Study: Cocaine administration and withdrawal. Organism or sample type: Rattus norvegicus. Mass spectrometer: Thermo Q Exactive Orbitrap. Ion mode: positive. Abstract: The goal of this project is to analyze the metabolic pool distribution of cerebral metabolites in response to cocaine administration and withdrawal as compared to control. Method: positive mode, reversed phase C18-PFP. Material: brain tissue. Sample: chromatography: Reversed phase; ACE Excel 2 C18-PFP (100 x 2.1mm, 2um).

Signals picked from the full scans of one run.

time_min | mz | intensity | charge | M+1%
5.59 | 313.3 | 3.6e4 | - | -
5.60 | 427.4 | 1.5e5 | 1 | 28
5.60 | 333.2 | 6.6e4 | - | -
5.60 | 279.2 | 6.0e4 | - | -
5.60 | 341.3 | 4.6e4 | - | -
5.61 | 301.3 | 1.4e5 | - | -
5.61 | 335.3 | 7.1e4 | - | -
5.61 | 297.2 | 5.6e4 | - | -
5.61 | 387.1 | 4.6e4 | - | -
5.61 | 474.5 | 4.3e4 | - | -
5.61 | 421.5 | 4.0e4 | - | -
5.61 | 364.2 | 3.4e4 | - | -
5.62 | 360.1 | 6.0e4 | - | -
5.62 | 271.3 | 4.1e4 | - | -
5.63 | 461.5 | 1.5e5 | 1 | 37
5.63 | 455.5 | 7.3e4 | - | -
5.63 | 439.2 | 5.5e4 | 1 | 43
5.63 | 570.2 | 4.1e4 | - | -
5.63 | 521.7 | 4.0e4 | - | -
5.63 | 656.3 | 3.3e4 | - | -
5.64 | 256.7 | 1.1e5 | - | -
5.64 | 282.4 | 6.6e4 | - | -
5.64 | 288.2 | 4.4e4 | - | -
5.65 | 346.1 | 1.5e5 | 1 | 38
5.65 | 403.4 | 1.0e5 | 1 | 30
5.65 | 760.4 | 8.7e4 | - | -
5.65 | 761.4 | 7.1e4 | 1 | 43
5.65 | 593.2 | 3.9e4 | - | -
5.65 | 619.6 | 3.6e4 | - | -
5.65 | 775.0 | 3.5e4 | - | -
5.65 | 453.3 | 3.4e4 | - | -
5.65 | 385.3 | 3.3e4 | - | -
5.66 | 351.3 | 1.5e5 | 1 | 39
5.66 | 782.5 | 1.4e5 | 1 | 45
5.66 | 563.3 | 1.0e5 | 1 | 46
5.66 | 343.0 | 9.2e4 | - | -
5.66 | 552.8 | 6.8e4 | - | -
5.66 | 464.6 | 6.8e4 | 1 | 41
5.66 | 690.3 | 6.7e4 | - | -
5.66 | 591.2 | 5.8e4 | 1 | 48
5.66 | 565.3 | 5.2e4 | - | -
5.66 | 329.4 | 5.1e4 | - | -
5.66 | 547.3 | 5.0e4 | - | -
5.66 | 369.3 | 4.6e4 | - | -
5.66 | 571.2 | 4.4e4 | - | -
5.66 | 567.3 | 4.1e4 | 1 | 48
5.66 | 554.2 | 3.9e4 | - | -
5.66 | 342.2 | 3.7e4 | - | -
5.66 | 479.2 | 3.4e4 | - | -
5.66 | 754.5 | 7.2e4 | 1 | 47
5.66 | 363.2 | 6.2e4 | - | -
5.66 | 527.5 | 5.9e4 | - | -
5.66 | 345.0 | 5.7e4 | - | -
5.66 | 687.5 | 5.3e4 | - | -
5.66 | 255.1 | 5.3e4 | - | -
5.66 | 460.4 | 4.6e4 | - | -
5.66 | 344.2 | 4.5e4 | - | -
5.66 | 562.4 | 3.9e4 | - | -
5.66 | 575.3 | 3.8e4 | - | -
5.66 | 713.5 | 3.6e4 | - | -
5.66 | 299.3 | 3.6e4 | - | -
5.66 | 882.0 | 3.5e4 | - | -
5.66 | 714.4 | 3.5e4 | - | -
5.66 | 800.7 | 3.5e4 | 1 | 66
5.66 | 755.4 | 3.5e4 | - | -
5.66 | 370.4 | 3.4e4 | - | -
5.67 | 648.4 | 7.6e4 | - | -
5.67 | 732.5 | 6.8e4 | - | -
5.67 | 703.6 | 3.6e4 | - | -
5.67 | 849.8 | 3.3e4 | - | -
5.68 | 682.5 | 7.6e4 | 1 | 69
5.68 | 709.1 | 6.1e4 | - | -
5.68 | 707.9 | 4.2e4 | - | -
5.69 | 647.5 | 4.2e4 | - | -
5.69 | 655.4 | 3.9e4 | - | -
5.69 | 500.1 | 3.8e4 | - | -
5.69 | 694.5 | 3.4e4 | - | -
5.69 | 361.2 | 6.6e4 | - | -
5.69 | 304.6 | 5.8e4 | - | -
5.69 | 359.2 | 5.6e4 | - | -
5.69 | 367.3 | 3.9e4 | - | -
5.69 | 500.5 | 3.4e4 | - | -
5.69 | 656.4 | 3.3e4 | - | -
5.70 | 708.7 | 6.0e4 | - | -
5.70 | 424.2 | 4.3e4 | - | -
5.71 | 733.0 | 8.0e4 | - | -
5.71 | 476.7 | 5.4e4 | - | -
5.71 | 681.2 | 5.3e4 | 1 | 51
5.71 | 612.4 | 4.7e4 | - | -
5.71 | 691.2 | 4.7e4 | - | -
5.71 | 366.3 | 4.5e4 | - | -
5.71 | 969.2 | 4.4e4 | - | -
5.71 | 626.5 | 3.6e4 | - | -
5.71 | 954.7 | 3.6e4 | - | -
5.71 | 625.3 | 3.6e4 | - | -
5.71 | 554.4 | 3.5e4 | - | -
5.71 | 470.2 | 3.5e4 | - | -
5.71 | 452.5 | 3.5e4 | - | -
5.71 | 692.4 | 3.4e4 | - | -
5.71 | 463.4 | 3.3e4 | - | -
5.71 | 407.4 | 3.3e4 | - | -
5.72 | 303.3 | 1.1e5 | - | -
5.72 | 878.9 | 1.0e5 | 1 | 54
5.72 | 615.0 | 9.6e4 | - | -
5.72 | 339.3 | 7.5e4 | 1 | 26
5.72 | 281.2 | 6.1e4 | - | -
5.72 | 732.1 | 5.6e4 | - | -
5.72 | 389.2 | 4.9e4 | - | -
5.72 | 600.4 | 4.1e4 | - | -
5.72 | 624.3 | 3.4e4 | - | -
5.73 | 331.3 | 1.1e5 | - | -
5.73 | 337.3 | 9.1e4 | 1 | 32
5.73 | 717.6 | 5.7e4 | - | -
5.73 | 599.3 | 5.6e4 | - | -
5.73 | 297.4 | 4.1e4 | - | -
5.73 | 546.4 | 3.9e4 | - | -
5.73 | 313.2 | 3.9e4 | - | -
5.73 | 617.4 | 3.8e4 | - | -
5.73 | 864.7 | 3.4e4 | - | -
5.73 | 901.1 | 3.4e4 | 1 | 84
5.73 | 553.4 | 3.3e4 | - | -
5.73 | 298.2 | 8.9e4 | - | -
5.73 | 315.2 | 6.8e4 | - | -
5.73 | 561.6 | 4.6e4 | - | -
5.73 | 890.7 | 4.5e4 | - | -
5.73 | 490.8 | 3.9e4 | - | -
5.73 | 800.6 | 3.4e4 | - | -
5.73 | 343.3 | 3.4e4 | - | -
5.74 | 256.5 | 6.2e4 | - | -
5.74 | 548.2 | 3.8e4 | 1 | 51
5.76 | 721.2 | 1.5e5 | 1 | 38
5.76 | 369.6 | 1.0e5 | - | -
5.76 | 538.1 | 5.4e4 | - | -
5.77 | 361.2 | 5.5e4 | - | -
5.77 | 372.3 | 5.3e4 | - | -
5.77 | 538.4 | 4.5e4 | - | -
5.78 | 96.9 | 9.4e4 | - | -
5.78 | 308.2 | 5.3e4 | - | -
5.78 | 362.1 | 3.7e4 | - | -
5.78 | 566.3 | 3.6e4 | - | -
5.78 | 191.2 | 3.5e4 | - | -
5.78 | 539.2 | 3.3e4 | - | -
5.79 | 300.2 | 1.5e5 | - | -
5.79 | 324.2 | 1.0e5 | - | -
5.79 | 329.3 | 8.4e4 | - | -
5.79 | 315.2 | 7.7e4 | - | -
5.79 | 283.2 | 5.1e4 | - | -
5.79 | 307.3 | 4.3e4 | - | -
5.79 | 305.4 | 3.8e4 | - | -
5.80 | 363.3 | 4.1e4 | - | -
5.80 | 314.4 | 3.4e4 | - | -
5.80 | 797.8 | 5.6e4 | - | -
5.81 | 809.1 | 7.9e4 | - | -
5.81 | 332.1 | 7.0e4 | - | -
5.82 | 256.9 | 7.1e4 | - | -
5.82 | 282.8 | 6.8e4 | - | -
5.82 | 288.8 | 3.8e4 | - | -
5.83 | 287.7 | 3.7e4 | - | -
5.83 | 466.3 | 4.2e4 | - | -
5.83 | 385.1 | 3.6e4 | - | -
5.84 | 633.4 | 1.2e5 | 1 | 57
5.84 | 614.3 | 1.2e5 | - | -
5.84 | 557.3 | 5.2e4 | - | -
5.84 | 808.7 | 4.6e4 | - | -
5.84 | 671.6 | 4.6e4 | - | -
5.84 | 365.2 | 4.1e4 | - | -
5.84 | 461.4 | 3.9e4 | - | -
5.84 | 483.4 | 3.9e4 | - | -
5.84 | 383.2 | 3.6e4 | - | -
5.84 | 616.5 | 3.6e4 | - | -
5.84 | 907.7 | 3.5e4 | - | -
5.84 | 203.1 | 3.5e4 | - | -
5.84 | 478.2 | 3.4e4 | - | -
5.84 | 672.6 | 3.3e4 | 1 | 69
5.85 | 809.9 | 1.2e5 | - | -
5.85 | 599.6 | 7.3e4 | 1 | 62
5.85 | 375.0 | 6.6e4 | - | -
5.85 | 607.5 | 6.5e4 | - | -
5.85 | 637.7 | 5.7e4 | - | -
5.85 | 635.3 | 5.0e4 | - | -
5.85 | 301.3 | 4.7e4 | - | -
5.85 | 745.4 | 4.4e4 | 1 | 54
5.85 | 807.2 | 4.4e4 | - | -
5.85 | 639.6 | 4.3e4 | - | -
5.85 | 943.7 | 4.2e4 | - | -
5.85 | 408.4 | 4.1e4 | - | -
5.85 | 579.4 | 3.8e4 | - | -
5.85 | 588.8 | 3.7e4 | - | -
5.85 | 826.5 | 3.6e4 | - | -
5.85 | 676.8 | 3.5e4 | 1 | 58
5.85 | 583.4 | 3.3e4 | - | -
5.86 | 598.5 | 7.0e4 | - | -
5.86 | 355.4 | 5.4e4 | - | -
5.86 | 284.4 | 4.9e4 | - | -
5.86 | 662.5 | 4.5e4 | - | -
5.86 | 792.7 | 3.8e4 | - | -
5.86 | 406.5 | 3.8e4 | - | -
5.86 | 551.5 | 3.4e4 | - | -
5.86 | 815.7 | 9.9e4 | 1 | 52
5.86 | 356.2 | 9.5e4 | - | -
5.86 | 416.6 | 7.1e4 | - | -
5.86 | 339.3 | 5.9e4 | - | -
5.86 | 602.4 | 5.3e4 | - | -
5.86 | 350.2 | 4.9e4 | - | -
5.86 | 397.4 | 4.5e4 | - | -
5.86 | 643.5 | 3.3e4 | - | -
5.87 | 405.5 | 5.6e4 | - | -
5.87 | 591.4 | 5.6e4 | - | -
5.87 | 601.6 | 3.8e4 | - | -
5.87 | 881.8 | 3.6e4 | - | -
5.87 | 759.5 | 3.4e4 | - | -
5.87 | 793.5 | 3.4e4 | 1 | 77
5.88 | 716.3 | 1.1e5 | 1 | 66
5.88 | 613.7 | 9.0e4 | - | -
5.88 | 780.5 | 6.5e4 | 1 | 47
5.88 | 592.5 | 5.0e4 | - | -
5.88 | 641.1 | 4.5e4 | - | -
5.88 | 736.4 | 4.2e4 | - | -
5.88 | 478.6 | 3.9e4 | - | -
5.88 | 327.3 | 3.9e4 | - | -
5.88 | 369.2 | 3.9e4 | - | -
5.88 | 576.8 | 3.8e4 | - | -
5.88 | 964.7 | 3.6e4 | 1 | 55
5.88 | 878.4 | 3.6e4 | - | -
5.88 | 642.1 | 3.2e4 | - | -
5.89 | 610.3 | 1.5e5 | - | -
5.89 | 619.4 | 1.3e5 | 1 | 49
5.89 | 627.2 | 7.9e4 | 1 | 58
5.89 | 621.3 | 7.2e4 | 1 | 48
5.89 | 615.4 | 7.2e4 | - | -
5.89 | 603.4 | 7.2e4 | - | -
5.89 | 373.0 | 4.1e4 | - | -
5.89 | 305.3 | 3.7e4 | - | -
5.89 | 649.6 | 3.5e4 | - | -
5.89 | 167.1 | 1.2e5 | - | -
5.89 | 283.2 | 7.5e4 | - | -
5.89 | 885.8 | 7.1e4 | 1 | 46
5.89 | 884.8 | 6.5e4 | - | -
5.89 | 629.2 | 6.4e4 | - | -
5.89 | 632.3 | 6.3e4 | - | -
5.89 | 618.4 | 5.9e4 | - | -
5.89 | 370.3 | 5.0e4 | - | -
5.89 | 631.5 | 4.8e4 | - | -
5.89 | 491.9 | 4.6e4 | - | -
5.89 | 617.5 | 4.3e4 | - | -
5.89 | 593.5 | 4.1e4 | - | -
5.89 | 933.8 | 3.9e4 | 1 | 67
5.89 | 947.7 | 3.6e4 | - | -
5.89 | 945.8 | 3.6e4 | 1 | 53
5.89 | 487.4 | 3.4e4 | - | -
5.89 | 415.4 | 3.3e4 | - | -
5.90 | 371.1 | 1.3e5 | 1 | 34
5.90 | 387.4 | 9.1e4 | - | -
5.90 | 976.7 | 5.0e4 | 1 | 86
5.90 | 696.5 | 4.6e4 | 1 | 58
5.90 | 975.8 | 4.3e4 | - | -
5.90 | 590.8 | 4.1e4 | - | -
5.90 | 747.6 | 3.9e4 | - | -
5.90 | 970.9 | 3.8e4 | - | -
5.90 | 782.9 | 3.6e4 | 1 | 79
5.90 | 805.5 | 3.3e4 | - | -
5.90 | 994.9 | 3.3e4 | - | -
5.91 | 737.7 | 6.4e4 | - | -
5.91 | 750.6 | 4.3e4 | 1 | 63
5.91 | 518.1 | 3.8e4 | - | -
5.91 | 741.8 | 3.6e4 | - | -
5.92 | 288.3 | 3.5e4 | - | -
5.93 | 256.9 | 8.3e4 | - | -
5.93 | 164.9 | 5.1e4 | - | -
5.93 | 404.2 | 4.3e4 | - | -
5.93 | 129.2 | 4.3e4 | - | -
5.94 | 198.9 | 8.6e4 | - | -
5.94 | 268.7 | 5.2e4 | - | -
5.94 | 402.2 | 3.3e4 | - | -
5.97 | 784.3 | 4.8e4 | - | -
5.97 | 485.0 | 3.8e4 | - | -
5.97 | 716.3 | 3.4e4 | - | -
5.98 | 878.4 | 1.2e5 | - | -
5.98 | 611.5 | 1.1e5 | - | -
5.98 | 410.3 | 1.0e5 | - | -
5.98 | 453.4 | 1.0e5 | - | -
5.98 | 908.0 | 7.8e4 | 1 | 32
5.98 | 870.8 | 6.8e4 | - | -
5.98 | 884.5 | 5.5e4 | - | -
5.98 | 663.4 | 5.0e4 | - | -
5.98 | 929.1 | 4.5e4 | - | -
5.98 | 872.8 | 4.4e4 | - | -
5.98 | 634.5 | 4.1e4 | - | -
5.98 | 927.2 | 3.5e4 | - | -
5.99 | 816.6 | 1.3e5 | - | -
5.99 | 798.7 | 1.2e5 | 1 | 60
5.99 | 825.9 | 1.2e5 | - | -
5.99 | 495.8 | 1.1e5 | - | -
5.99 | 998.3 | 8.2e4 | - | -
5.99 | 891.8 | 8.0e4 | - | -
5.99 | 912.3 | 7.6e4 | - | -
5.99 | 104.2 | 7.3e4 | - | -
5.99 | 264.2 | 7.2e4 | - | -
5.99 | 682.1 | 5.9e4 | 1 | 62
5.99 | 815.5 | 5.7e4 | - | -
5.99 | 785.2 | 5.2e4 | - | -
5.99 | 745.5 | 5.2e4 | - | -
5.99 | 956.5 | 5.1e4 | - | -
5.99 | 958.4 | 5.1e4 | - | -
5.99 | 511.4 | 4.8e4 | - | -
5.99 | 889.1 | 4.7e4 | - | -
5.99 | 933.4 | 4.6e4 | - | -
5.99 | 987.4 | 4.3e4 | 1 | 82
5.99 | 730.7 | 4.3e4 | - | -
5.99 | 731.6 | 4.2e4 | - | -
5.99 | 797.7 | 4.2e4 | - | -
5.99 | 955.3 | 4.1e4 | - | -
5.99 | 970.6 | 3.9e4 | - | -
5.99 | 732.6 | 3.7e4 | - | -
5.99 | 865.4 | 3.7e4 | - | -
5.99 | 983.0 | 3.7e4 | 1 | 92
5.99 | 713.0 | 3.5e4 | - | -
5.99 | 954.3 | 3.3e4 | - | -
5.99 | 944.0 | 3.3e4 | - | -
5.99 | 916.3 | 1.5e5 | - | -
5.99 | 455.0 | 1.5e5 | 1 | 28
5.99 | 885.4 | 9.2e4 | - | -
5.99 | 800.2 | 9.1e4 | - | -
5.99 | 686.2 | 8.6e4 | - | -
5.99 | 510.3 | 7.9e4 | - | -
5.99 | 790.7 | 6.5e4 | - | -
5.99 | 495.2 | 6.4e4 | - | -
5.99 | 893.2 | 6.2e4 | 1 | 48
5.99 | 915.1 | 5.7e4 | - | -
5.99 | 409.5 | 5.5e4 | - | -
5.99 | 439.0 | 5.4e4 | - | -
5.99 | 919.1 | 5.4e4 | - | -
5.99 | 696.6 | 5.3e4 | - | -
5.99 | 184.4 | 5.1e4 | - | -
5.99 | 414.1 | 5.0e4 | - | -
5.99 | 874.5 | 4.7e4 | 1 | 43
5.99 | 967.4 | 4.7e4 | 1 | 74
5.99 | 855.5 | 4.6e4 | - | -
5.99 | 757.9 | 4.5e4 | 1 | 35
5.99 | 997.1 | 4.2e4 | - | -
5.99 | 537.2 | 4.2e4 | - | -
5.99 | 738.3 | 4.2e4 | - | -
5.99 | 935.3 | 4.0e4 | 1 | 92
5.99 | 923.2 | 4.0e4 | - | -
5.99 | 618.3 | 3.8e4 | - | -
5.99 | 829.7 | 3.8e4 | - | -
5.99 | 838.7 | 3.7e4 | - | -
5.99 | 857.8 | 3.4e4 | - | -
5.99 | 775.5 | 3.3e4 | - | -
6.00 | 535.2 | 6.7e4 | 1 | 50
6.00 | 680.8 | 6.7e4 | - | -
6.00 | 903.2 | 5.4e4 | - | -
6.00 | 534.3 | 5.4e4 | - | -
6.00 | 888.2 | 5.1e4 | - | -
6.00 | 784.7 | 4.9e4 | 1 | 71
6.00 | 533.5 | 4.9e4 | - | -
6.00 | 869.7 | 4.6e4 | - | -
6.00 | 770.2 | 4.2e4 | 1 | 59
6.00 | 721.9 | 3.9e4 | - | -
6.00 | 422.5 | 3.9e4 | - | -
6.00 | 642.5 | 3.8e4 | - | -
6.00 | 772.3 | 3.4e4 | - | -
6.00 | 710.5 | 3.4e4 | - | -
6.01 | 497.0 | 6.7e4 | 1 | 35
6.01 | 440.1 | 6.4e4 | 1 | 38
6.01 | 532.4 | 5.1e4 | - | -
6.01 | 467.6 | 3.8e4 | - | -
6.01 | 538.2 | 3.6e4 | - | -
6.01 | 788.6 | 3.3e4 | - | -
6.02 | 256.8 | 1.4e5 | 1 | 15
6.02 | 207.9 | 1.4e5 | - | -
6.02 | 332.8 | 1.4e5 | 1 | 32
6.02 | 328.1 | 1.1e5 | - | -
6.02 | 334.7 | 7.4e4 | - | -
6.02 | 274.4 | 6.0e4 | - | -
6.02 | 242.8 | 5.1e4 | - | -
6.02 | 289.0 | 5.0e4 | - | -
6.02 | 203.1 | 4.7e4 | - | -
6.02 | 271.0 | 4.4e4 | - | -
6.02 | 249.1 | 3.8e4 | - | -
6.02 | 315.9 | 3.3e4 | - | -
6.02 | 260.9 | 3.3e4 | - | -
6.02 | 288.6 | 9.6e4 | - | -
6.02 | 262.8 | 5.3e4 | - | -
6.02 | 300.2 | 5.2e4 | - | -
6.02 | 274.9 | 5.0e4 | - | -
6.02 | 358.6 | 3.9e4 | - | -
6.03 | 288.3 | 7.2e4 | - | -
6.03 | 450.3 | 5.0e4 | - | -
6.03 | 390.9 | 4.0e4 | - | -
6.03 | 273.0 | 3.5e4 | - | -
6.03 | 383.0 | 3.5e4 | - | -
6.07 | 610.3 | 1.3e5 | - | -
6.07 | 254.8 | 4.3e4 | - | -
6.07 | 408.8 | 7.1e4 | 1 | 33
6.07 | 208.2 | 4.9e4 | - | -
6.08 | 409.2 | 5.9e4 | - | -
6.12 | 256.2 | 4.6e4 | - | -
6.12 | 609.3 | 9.9e4 | - | -
6.12 | 606.3 | 5.5e4 | - | -
